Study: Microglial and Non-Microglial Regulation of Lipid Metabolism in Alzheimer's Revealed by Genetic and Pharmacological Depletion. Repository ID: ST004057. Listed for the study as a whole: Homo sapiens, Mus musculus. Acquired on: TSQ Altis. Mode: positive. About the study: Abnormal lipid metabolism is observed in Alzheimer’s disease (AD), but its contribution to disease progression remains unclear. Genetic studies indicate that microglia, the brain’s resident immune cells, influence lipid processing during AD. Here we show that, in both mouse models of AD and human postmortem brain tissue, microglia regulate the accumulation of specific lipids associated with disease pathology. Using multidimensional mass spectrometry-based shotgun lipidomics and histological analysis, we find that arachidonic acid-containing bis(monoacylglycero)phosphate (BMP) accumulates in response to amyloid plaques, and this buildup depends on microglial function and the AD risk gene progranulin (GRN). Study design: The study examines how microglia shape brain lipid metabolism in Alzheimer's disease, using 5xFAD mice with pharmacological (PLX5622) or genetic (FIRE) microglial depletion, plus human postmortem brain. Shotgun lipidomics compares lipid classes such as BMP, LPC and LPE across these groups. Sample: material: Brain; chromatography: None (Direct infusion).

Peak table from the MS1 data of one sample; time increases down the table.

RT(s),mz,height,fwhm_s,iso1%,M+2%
3,953.7,2.4e5,2,-,-
4,972.0,2.9e5,11,-,-
4,965.8,2.6e5,9,-,-
5,996.1,2.5e5,7,-,-
5,952.7,1.7e5,5,-,-
6,963.0,2.5e5,6,-,-
6,929.1,2.5e5,3,-,-
6,992.1,2.1e5,5,-,-
8,958.0,2.5e5,5,-,-
8,968.1,2.3e5,3,-,-
9,964.4,3.0e5,12,-,-
9,907.0,2.9e5,7,-,-
9,912.0,2.7e5,3,-,-
9,998.9,2.5e5,5,-,-
11,919.8,2.8e5,8,-,-
11,863.4,2.7e5,5,-,-
11,991.1,2.7e5,6,-,-
11,988.2,2.7e5,11,82,-
11,903.9,2.5e5,5,-,-
12,949.5,2.9e5,4,-,-
13,984.1,2.3e5,5,-,-
13,935.0,2.3e5,5,-,-
14,873.8,2.6e5,7,-,-
14,956.0,2.3e5,7,-,-
14,967.8,2.0e5,4,-,-
15,950.1,2.3e5,6,-,-
15,950.9,2.3e5,4,-,-
15,975.9,2.8e5,6,-,-
15,978.2,2.8e5,9,-,-
16,989.4,2.9e5,19,-,-
16,998.9,2.7e5,7,-,-
16,666.8,2.6e5,4,-,-
16,925.1,2.5e5,6,-,-
17,907.9,2.9e5,6,-,-
17,953.2,2.8e5,4,-,-
17,858.0,2.8e5,5,-,-
17,927.9,2.7e5,5,-,-
18,971.9,2.9e5,4,-,-
18,913.0,2.5e5,4,-,-
19,884.9,2.9e5,4,-,-
19,949.1,2.7e5,5,-,-
20,963.9,2.9e5,5,-,-
20,945.1,2.6e5,4,-,-
20,959.8,2.7e5,5,-,-
21,926.2,2.4e5,3,-,-
21,918.0,2.7e5,6,-,-
21,993.9,2.1e5,4,-,-
22,968.9,2.7e5,10,93,-
22,922.1,2.5e5,7,-,-
22,996.5,3.0e5,16,-,-
22,968.3,2.6e5,6,-,-
22,956.1,2.4e5,4,-,-
22,965.8,2.0e5,4,-,-
24,907.8,2.8e5,5,-,-
25,953.9,2.8e5,10,-,-
25,981.9,2.1e5,3,-,-
26,928.1,2.8e5,6,-,-
26,952.7,2.8e5,4,-,-
26,894.9,2.7e5,10,-,-
26,873.9,2.3e5,3,-,-
26,909.2,2.2e5,5,-,-
27,979.4,2.8e5,14,-,-
28,996.0,2.2e5,12,-,-
29,964.2,2.6e5,6,-,-
29,967.1,2.5e5,5,-,-
29,891.0,2.8e5,6,-,-
29,902.3,2.6e5,8,-,-
29,907.8,2.5e5,3,-,-
29,982.9,2.4e5,8,-,-
29,991.2,2.2e5,4,-,-
29,984.9,2.1e5,4,-,-
30,822.0,2.8e5,5,-,-
30,996.8,2.4e5,8,-,-
30,709.9,2.2e5,4,-,-
30,924.0,2.4e5,5,-,-
31,907.3,2.7e5,7,-,-
31,875.8,2.7e5,5,-,-
32,708.1,2.9e5,4,-,-
32,989.4,2.5e5,8,-,-
32,908.9,2.3e5,5,-,-
33,935.1,3.0e5,4,-,-
33,898.6,2.8e5,4,-,-
33,971.9,2.8e5,9,-,-
33,984.6,2.8e5,20,-,-
34,888.1,2.9e5,5,-,-
34,997.4,2.9e5,23,90,-
34,936.9,2.7e5,4,-,-
34,673.8,1.6e5,4,-,-
34,636.9,2.4e5,3,-,-
35,900.9,2.9e5,3,-,-
35,962.8,2.6e5,9,-,-
36,976.9,2.2e5,13,-,-
36,927.1,1.8e5,5,-,-
37,823.9,2.9e5,5,-,-
37,974.2,2.2e5,6,93,-
37,534.1,2.9e5,5,-,-
38,527.8,2.9e5,3,-,-
38,707.9,2.5e5,5,-,-
38,652.9,2.0e5,4,-,-
38,953.2,2.8e5,4,-,-
39,650.1,2.9e5,7,-,-
39,988.2,2.7e5,7,-,-
39,865.0,2.6e5,3,-,-
39,961.0,2.4e5,5,-,-
39,973.9,2.2e5,3,-,-
40,983.3,2.9e5,8,-,-
40,655.9,2.3e5,6,-,-
41,975.9,2.9e5,4,-,-
41,893.8,2.8e5,5,-,-
41,992.8,2.4e5,5,-,-
41,905.1,2.9e5,10,-,-
41,993.4,2.5e5,27,-,-
41,928.1,2.4e5,8,-,-
42,979.6,2.9e5,3,-,-
42,923.9,2.3e5,4,-,-
42,883.2,2.3e5,4,-,-
42,698.9,2.0e5,2,-,-
43,993.7,2.6e5,10,-,-
43,966.2,2.4e5,3,-,-
44,980.1,2.2e5,6,-,-
44,912.8,2.8e5,4,-,-
45,968.2,2.9e5,4,-,-
45,982.6,2.9e5,10,-,-
45,982.9,2.8e5,10,-,-
45,994.9,2.1e5,4,-,-
46,992.4,2.9e5,18,-,-
46,988.8,2.0e5,4,-,-
47,621.9,2.9e5,8,-,-
47,887.0,3.0e5,10,-,-
47,959.3,2.6e5,12,-,-
48,956.2,2.5e5,4,-,-
48,626.0,2.1e5,4,-,-
48,865.1,2.8e5,4,-,-
49,527.9,2.4e5,3,-,-
49,891.0,2.4e5,5,-,-
49,984.8,2.2e5,3,-,-
49,950.8,2.8e5,14,-,-
49,880.1,2.7e5,20,-,-
50,913.0,2.9e5,3,-,-
50,648.7,2.8e5,5,-,-
50,871.0,2.1e5,6,-,-
51,965.9,2.7e5,6,90,-
51,987.7,2.9e5,267,-,-
51,984.2,2.6e5,11,-,-
51,985.7,2.6e5,5,-,-
52,991.3,2.7e5,5,-,-
52,997.6,2.9e5,8,-,-
52,989.4,2.8e5,12,-,-
52,708.1,2.5e5,4,-,-
52,963.1,2.1e5,5,-,-
53,964.8,2.7e5,254,-,-
53,981.9,2.6e5,6,-,-
54,885.7,2.7e5,4,-,-
54,950.2,2.8e5,6,-,-
54,878.8,2.4e5,3,-,-
55,941.6,2.8e5,258,-,-
55,924.9,2.7e5,5,-,-
55,887.9,2.4e5,7,-,-
56,979.9,1.9e5,248,-,-
56,997.3,2.8e5,258,-,-
56,996.2,2.8e5,9,-,-
56,614.8,2.7e5,5,-,-
56,949.5,2.4e5,259,-,-
56,666.0,2.2e5,4,-,-
56,712.9,2.2e5,5,-,-
57,612.0,2.5e5,257,-,-
57,989.8,2.9e5,261,-,-
57,991.2,2.8e5,3,-,-
58,942.7,2.9e5,245,-,-
58,889.8,2.8e5,6,-,-
58,959.5,2.5e5,265,-,-
58,897.8,2.3e5,247,-,-
58,844.9,2.3e5,5,-,-
59,893.3,2.9e5,251,-,-
59,993.8,2.8e5,248,-,-
59,672.2,2.8e5,245,-,-
59,714.0,2.2e5,249,-,-
59,658.2,2.9e5,244,-,-
59,988.5,2.7e5,272,-,-
59,972.0,2.6e5,247,-,-
59,872.0,2.3e5,244,-,-
59,977.1,2.2e5,244,-,-
60,950.5,2.9e5,246,-,-
60,975.3,2.9e5,244,-,-
60,609.6,2.9e5,244,-,-
60,983.7,2.8e5,243,-,-
60,643.0,2.7e5,247,-,-
60,624.3,2.7e5,254,-,-
60,979.2,2.6e5,245,-,-
60,998.2,2.5e5,244,-,-
60,535.4,2.1e5,5,-,-
60,887.1,1.9e5,245,-,-
60,953.2,2.8e5,244,-,-
60,715.9,2.6e5,245,-,-
60,638.0,2.6e5,260,-,-
60,925.4,2.6e5,253,-,-
60,889.0,2.6e5,247,-,-
60,843.2,2.5e5,245,-,-
60,660.8,2.4e5,254,-,-
60,969.1,2.3e5,249,-,-
60,928.1,2.2e5,254,-,-
301,995.4,2.5e5,252,-,-
302,902.0,2.6e5,6,-,-
302,932.3,2.6e5,248,-,-
302,672.7,2.2e5,245,-,-
303,883.6,2.9e5,256,-,-
303,803.0,2.8e5,247,-,-
303,747.6,2.7e5,3,-,-
303,670.8,2.1e5,5,-,-
303,994.8,1.8e5,247,-,-
303,691.0,2.3e5,14,-,-
304,612.8,2.9e5,259,-,-
304,624.6,2.9e5,10,-,-
304,957.9,1.9e5,257,-,-
305,701.0,2.8e5,9,-,-
305,744.2,2.0e5,10,-,-
306,981.1,2.0e5,6,-,-
306,939.8,2.0e5,5,-,-
306,874.9,1.8e5,6,-,-
307,973.5,2.8e5,255,-,-
307,690.2,2.7e5,249,-,-
307,714.5,2.7e5,305,-,-
307,718.8,2.5e5,19,-,-
307,773.0,2.4e5,6,-,-
307,865.8,2.3e5,4,-,-
307,957.4,2.9e5,42,-,-
307,914.9,2.8e5,6,-,-
307,906.2,2.7e5,6,-,-
307,992.7,2.5e5,15,-,-
307,666.9,2.4e5,6,-,-
307,899.0,2.2e5,5,-,-
307,613.1,2.2e5,8,-,-
307,988.8,2.1e5,10,-,-
308,709.9,2.9e5,10,-,-
308,889.6,2.6e5,14,-,-
308,954.8,2.4e5,8,-,-
308,717.9,1.4e5,6,-,-
309,621.7,2.0e5,5,-,-
309,883.8,1.9e5,6,-,-
311,647.9,2.7e5,18,-,-
311,985.2,2.4e5,10,-,-
311,678.7,2.3e5,7,-,-
311,627.9,2.1e5,10,-,-
311,889.2,2.6e5,18,-,-
311,717.0,2.5e5,17,-,-
311,995.7,2.1e5,9,-,-
311,704.9,1.6e5,13,-,-
312,895.2,2.5e5,8,-,-
312,698.1,2.3e5,7,-,-
312,979.1,1.7e5,12,-,-
313,981.5,2.8e5,14,-,-
313,689.2,2.8e5,52,-,-
313,886.1,2.2e5,18,-,-
313,997.4,2.2e5,19,-,-
313,941.1,1.8e5,7,-,-
314,829.9,2.6e5,15,-,-
314,943.9,2.5e5,4,-,-
314,991.1,2.4e5,10,92,-
314,991.8,2.2e5,14,-,-
314,970.7,2.2e5,6,-,-
314,988.0,2.1e5,7,-,-
315,966.5,2.9e5,16,-,-
315,923.7,2.8e5,7,-,-
315,871.2,2.7e5,13,-,-
315,949.7,2.7e5,18,84,-
315,983.9,2.7e5,8,69,-
315,719.3,2.5e5,8,-,-
315,642.1,2.6e5,9,-,-
315,683.9,2.3e5,8,-,-
315,616.6,2.2e5,5,-,-
315,650.6,2.1e5,3,-,-
315,925.9,2.0e5,10,-,-
315,921.9,1.6e5,7,-,-
315,977.8,1.4e5,5,-,-
316,644.8,2.7e5,16,-,-
316,626.7,2.5e5,19,-,-
317,632.9,2.9e5,22,-,-
317,719.8,2.2e5,12,-,-
317,910.8,2.2e5,6,-,-
318,904.1,2.2e5,8,-,-
318,919.8,2.1e5,10,-,-
318,964.1,1.8e5,6,-,-
319,690.5,2.8e5,22,-,-
319,726.2,2.6e5,7,-,-
319,751.1,2.5e5,9,-,-
319,882.8,2.5e5,11,-,-
319,898.9,2.4e5,10,-,-
319,699.2,2.2e5,14,-,-
319,954.8,2.5e5,9,-,-
319,703.0,2.2e5,19,-,-
319,666.0,2.2e5,8,-,-
319,717.8,2.1e5,6,-,-
319,609.5,2.1e5,4,-,-
319,685.0,1.3e5,5,-,-
320,608.8,2.9e5,12,-,-
320,686.9,2.2e5,9,-,-
320,676.8,2.1e5,24,-,-
321,914.4,2.9e5,23,-,-
321,705.7,2.5e5,30,-,-
321,988.8,2.4e5,5,-,-
321,891.9,2.2e5,264,-,-
322,610.7,2.9e5,17,-,-
322,954.4,2.6e5,43,-,-
322,716.4,2.4e5,8,-,-
322,660.1,2.0e5,10,-,-
322,918.9,2.0e5,3,-,-
322,652.8,2.0e5,10,-,-
323,969.6,2.8e5,30,-,-
323,707.9,2.8e5,12,-,-
323,872.2,2.6e5,12,-,-
323,960.6,2.6e5,14,83,-
323,656.8,2.5e5,5,-,-
323,986.8,2.2e5,7,-,-
323,938.3,2.9e5,5,-,-
323,662.0,2.8e5,20,-,-
323,967.4,2.7e5,19,-,-
323,874.9,2.6e5,12,-,-
323,934.1,2.6e5,6,-,-
323,863.9,2.3e5,10,-,-
323,924.2,2.1e5,5,-,-
324,704.8,2.6e5,11,-,-
324,709.8,2.5e5,25,-,-
324,778.8,2.4e5,8,-,-
324,718.4,2.4e5,24,-,-
324,963.1,1.4e5,3,-,-
325,627.6,2.7e5,14,-,-
325,715.8,1.9e5,19,-,-
325,977.0,1.9e5,6,-,-
326,994.7,2.5e5,19,-,-
326,720.9,2.3e5,15,-,-
326,941.2,2.1e5,7,-,-
326,971.4,2.1e5,55,-,-
327,732.0,2.9e5,9,-,-
327,908.1,2.6e5,5,-,-
327,751.2,2.2e5,4,-,-
327,714.2,2.5e5,22,-,-
327,892.9,2.4e5,5,-,-
327,992.5,2.4e5,25,-,-
327,914.1,2.4e5,3,-,-
327,665.9,2.0e5,9,-,-
328,660.5,2.8e5,37,-,-
328,845.0,2.2e5,8,-,-
329,709.0,2.9e5,18,-,-
329,981.1,2.5e5,6,-,-
329,698.8,1.8e5,7,-,-
330,763.0,2.9e5,13,-,-
330,717.8,2.9e5,10,-,-
330,703.7,2.7e5,10,-,-
330,965.9,2.4e5,7,89,-
330,702.2,2.4e5,5,-,-
330,996.1,2.2e5,17,-,-
330,879.0,2.1e5,9,-,-
330,920.9,1.9e5,7,-,-
331,604.9,2.9e5,5,-,-
331,670.9,2.6e5,3,-,-
331,918.4,2.5e5,50,-,-
331,731.6,2.4e5,9,-,-
331,613.8,2.4e5,6,-,-
331,949.8,2.2e5,14,-,-
331,937.0,1.5e5,6,-,-
332,690.1,2.7e5,14,-,-
332,950.5,2.6e5,38,-,-
332,685.8,2.6e5,12,-,-
332,701.0,2.3e5,7,-,-
332,993.0,1.6e5,22,-,-
333,727.7,2.4e5,10,-,-
333,956.1,2.2e5,23,-,-
333,851.9,2.1e5,4,-,-
333,873.8,2.0e5,5,-,-
334,668.0,2.7e5,5,-,-
334,935.7,2.6e5,10,-,-
334,616.0,2.4e5,11,-,-
334,960.1,2.2e5,9,-,-
334,973.2,1.9e5,16,77,-
335,619.5,2.8e5,37,-,-
335,890.1,2.6e5,12,-,-
335,646.1,2.5e5,19,-,-
335,960.8,2.3e5,10,-,-
335,749.0,2.8e5,5,-,-
335,953.5,2.6e5,27,-,-
335,690.9,2.5e5,8,-,-
335,983.5,2.3e5,48,-,-
335,623.9,2.3e5,17,-,-
335,989.0,2.2e5,15,-,-
335,971.7,2.1e5,8,-,-
335,998.1,1.9e5,3,-,-
336,902.2,2.8e5,10,-,-
336,628.3,2.7e5,6,-,-
336,983.4,2.3e5,51,-,-
336,984.8,2.1e5,9,-,-
337,924.6,2.8e5,22,-,-
337,703.5,2.8e5,23,-,-
337,704.3,2.1e5,14,-,-
337,934.1,1.9e5,14,-,-
337,885.9,1.9e5,12,-,-
338,703.1,2.5e5,13,-,-
338,938.4,2.5e5,9,-,-
338,785.8,2.5e5,4,-,-
339,886.8,2.8e5,8,-,-
339,986.3,2.2e5,18,-,-
